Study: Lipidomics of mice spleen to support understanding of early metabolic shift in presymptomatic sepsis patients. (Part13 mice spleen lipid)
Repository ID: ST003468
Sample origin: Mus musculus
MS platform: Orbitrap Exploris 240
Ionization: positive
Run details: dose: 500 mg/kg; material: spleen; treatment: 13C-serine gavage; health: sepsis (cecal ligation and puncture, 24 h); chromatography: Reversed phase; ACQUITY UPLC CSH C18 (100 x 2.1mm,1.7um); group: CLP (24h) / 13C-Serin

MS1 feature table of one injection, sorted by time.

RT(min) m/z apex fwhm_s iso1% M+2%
5.54 754.538 3.4e6 7 49 14
5.54 741.195 4.4e5 7 - -
5.55 818.242 2.9e6 6 76 64
5.55 783.110 1.9e6 6 72 62
5.55 832.295 4.8e5 13 - -
5.56 804.226 3.0e6 6 70 61
5.56 767.135 1.8e6 6 74 58
5.56 517.903 1.5e6 6 81 -
5.56 745.154 1.2e6 6 72 60
5.56 1034.798 4.6e5 6 74 23
5.63 788.269 1.0e6 6 73 58
5.63 926.252 6.2e5 6 - -
5.63 928.252 4.8e5 7 - -
5.65 650.470 3.7e5 9 50 -
5.66 917.149 6.3e5 5 75 81
5.67 954.244 1.3e6 7 91 78
5.67 933.127 8.1e5 7 76 81
5.67 877.160 6.0e5 7 87 93
5.67 516.426 5.3e5 6 38 -
5.67 958.243 3.6e5 5 - -
5.68 940.229 3.4e6 6 91 79
5.68 968.260 3.1e6 7 91 82
5.68 640.232 5.1e5 6 54 34
5.70 902.575 4.3e6 7 52 17
5.70 885.549 9.6e5 6 48 15
5.70 625.520 4.7e5 6 54 -
5.70 923.497 3.9e5 5 62 -
5.72 754.565 1.5e6 4 36 15
5.72 698.499 1.1e6 5 37 -
5.72 604.497 6.3e5 5 37 -
5.72 907.531 6.1e5 7 47 18
5.73 531.408 5.9e5 5 30 -
5.74 852.554 6.0e5 10 57 -
5.75 784.513 3.9e6 7 48 18
5.75 762.507 6.4e5 7 57 19
5.75 823.146 4.5e5 5 65 48
5.75 840.575 4.0e5 6 51 -
5.75 833.297 3.9e5 7 80 -
5.76 714.214 2.2e6 5 65 50
5.76 812.523 1.8e6 6 48 19
5.76 822.147 4.8e5 6 - -
5.76 857.129 4.7e5 6 - -
5.76 687.121 4.4e5 5 - -
5.76 671.157 4.1e5 8 - -
5.77 864.231 2.5e6 4 66 55
5.77 801.161 8.1e5 6 80 67
5.77 878.251 5.9e5 5 77 57
5.77 728.231 4.4e5 7 68 39
5.77 752.521 3.8e5 7 48 -
5.78 224.128 9.0e5 79 - -
5.78 858.130 4.3e5 6 81 45
5.80 805.558 3.5e5 8 - -
5.81 669.156 5.8e5 7 - -
5.82 919.149 7.2e5 7 56 29
5.82 878.161 5.2e5 5 - -
5.82 910.218 4.3e5 10 81 -
5.84 939.210 4.7e5 5 - -
5.84 938.213 4.5e5 5 - -
5.85 918.146 7.3e5 7 - -
5.85 790.575 4.1e5 10 61 -
5.86 954.244 2.1e6 7 86 74
5.86 933.127 1.1e6 7 84 83
5.86 917.148 7.5e5 7 - -
5.86 788.269 7.3e5 6 70 57
5.86 914.545 6.2e5 7 64 32
5.86 858.483 3.7e5 7 81 40
5.87 689.559 2.7e6 7 44 10
5.88 355.070 9.5e5 6 27 14
5.88 647.145 8.8e5 4 46 39
5.89 654.247 4.3e6 7 62 41
5.89 445.120 1.6e6 6 38 26
5.89 668.263 8.5e5 6 61 -
5.89 519.139 4.3e5 7 38 36
5.91 810.528 1.7e6 11 57 -
5.91 878.575 7.4e5 7 54 -
5.91 832.294 5.4e5 5 63 50
5.92 517.902 4.4e5 7 65 -
5.93 792.553 6.7e5 7 47 -
5.93 368.389 4.7e5 6 37 -
5.95 760.512 1.1e6 7 54 -
5.97 790.212 4.3e6 6 76 60
5.98 804.226 1.5e6 6 74 55
5.98 783.110 1.2e6 6 74 67
5.98 818.240 1.1e6 6 69 52
5.98 745.154 6.7e5 5 64 59
5.98 767.135 4.9e5 5 - -
5.98 768.136 4.0e5 5 66 47
5.99 692.523 4.6e5 7 46 15
6.00 670.242 1.8e6 7 58 44
6.00 698.273 4.2e5 6 67 51
6.00 577.126 3.8e5 5 - -
6.03 972.164 6.6e5 7 93 77
6.08 856.585 2.2e6 9 60 17
6.08 730.245 8.6e5 5 74 57
6.08 744.261 6.0e5 11 - -
6.09 788.522 4.4e6 8 50 16
6.09 687.185 3.9e6 5 53 23
6.09 723.143 1.7e6 4 66 53
6.09 598.135 7.3e5 4 - -
6.10 595.136 4.1e6 5 52 -
6.10 828.551 1.7e6 6 - -
6.13 415.037 1.1e6 8 - -
6.14 819.211 3.5e6 6 - -
6.14 912.310 1.5e6 5 - -
6.14 297.082 9.9e5 8 - -
6.14 227.022 9.8e5 8 - -
6.15 225.043 2.7e6 6 - -
6.15 212.566 2.5e6 7 - -
6.15 835.230 2.4e6 6 60 43
6.15 738.508 1.7e6 6 - -
6.15 213.065 1.4e6 6 - -
6.16 371.101 4.6e6 6 33 -
6.16 268.978 4.2e6 6 - -
6.16 445.120 3.4e6 6 41 28
6.16 857.203 3.3e6 6 51 44
6.16 429.089 3.1e6 6 34 -
6.16 212.559 1.5e6 7 - -
6.16 227.451 1.1e6 7 - -
6.16 503.107 9.4e5 5 - -
6.17 852.110 3.0e6 7 - -
6.17 285.010 2.3e6 8 - -
6.17 308.026 2.0e6 7 - -
6.17 212.816 1.8e6 7 - -
6.17 901.262 1.4e6 6 - -
6.17 212.810 1.3e6 8 - -
6.17 213.315 1.1e6 7 - -
6.18 864.266 3.3e6 9 - -
6.18 865.267 2.9e6 7 - -
6.18 866.266 2.6e6 8 54 37
6.18 223.064 1.8e6 7 - -
6.18 281.051 1.5e6 8 - -
6.18 360.029 1.5e6 7 - -
6.18 389.111 1.2e6 3 - -
6.18 248.059 1.1e6 6 - -
6.18 283.030 8.3e5 5 - -
6.20 832.585 2.7e6 10 58 -
6.20 876.265 1.3e6 5 - -
6.20 463.131 1.0e6 3 - -
6.24 564.251 2.6e6 6 52 33
6.24 842.591 1.0e6 6 - -
6.24 360.363 6.1e5 63 - -
6.26 610.190 1.0e6 5 - -
6.26 654.247 9.8e5 5 - -
6.26 611.188 7.2e5 5 - -
6.26 655.247 6.7e5 3 - -
6.27 519.139 2.1e6 6 48 33
6.27 582.473 1.5e6 6 42 16
6.27 609.189 1.3e6 5 - -
6.27 751.582 1.0e6 6 48 -
6.29 716.230 5.3e5 7 - -
6.30 707.169 2.0e6 7 72 55
6.30 758.276 1.5e6 5 65 54
6.30 579.106 1.4e6 6 46 34
6.30 563.074 1.4e6 6 51 33
6.30 729.231 7.1e5 6 - -
6.30 475.003 5.7e5 5 40 27
6.30 769.140 3.6e5 5 - -
6.31 728.231 8.9e5 7 - -
6.31 727.233 4.5e5 6 - -
6.32 717.229 3.5e5 7 - -
6.33 820.173 2.0e6 6 72 41
6.33 968.260 9.6e5 8 90 -
6.33 801.162 7.2e5 6 - -
6.33 890.574 5.1e5 6 52 -
6.35 912.197 3.0e6 6 86 75
6.35 819.172 2.2e6 6 - -
6.35 841.154 7.4e5 6 81 64
6.35 857.129 6.8e5 6 81 -
6.36 864.228 3.5e6 6 - -
6.36 768.553 3.5e6 7 52 15
6.36 865.229 3.1e6 6 87 39
6.36 726.530 2.1e6 5 54 16
6.36 804.551 1.7e6 7 56 -
6.36 940.228 1.5e6 5 84 64
6.36 681.471 7.3e5 6 57 -
6.36 802.163 6.5e5 5 74 43
6.36 729.122 5.6e5 6 - -
6.36 741.552 4.8e5 6 26 -
6.36 866.523 4.0e5 7 - -
6.36 724.515 3.6e5 3 - -
6.37 810.602 4.8e5 7 73 -
6.37 954.242 4.8e5 8 - -
6.38 986.215 8.7e5 12 89 86
6.38 859.129 4.3e5 7 65 54
6.40 786.529 4.8e5 8 64 -
6.42 450.431 9.5e5 7 34 -
6.45 856.585 1.2e6 11 55 -
6.47 522.150 1.5e6 7 47 33
6.47 654.247 8.1e5 7 55 40
6.47 788.232 5.6e5 4 71 52
6.48 760.201 3.0e6 6 75 50
6.48 892.257 9.8e5 8 78 73
6.48 878.241 4.8e5 4 - -
6.49 519.139 5.9e5 9 - -
6.50 671.242 3.7e5 12 - -
6.51 593.158 9.5e5 5 - -
6.51 630.216 4.3e5 10 - -
6.52 717.230 1.0e6 8 70 40
6.52 779.232 6.7e5 20 - -
6.52 728.140 6.4e5 8 - -
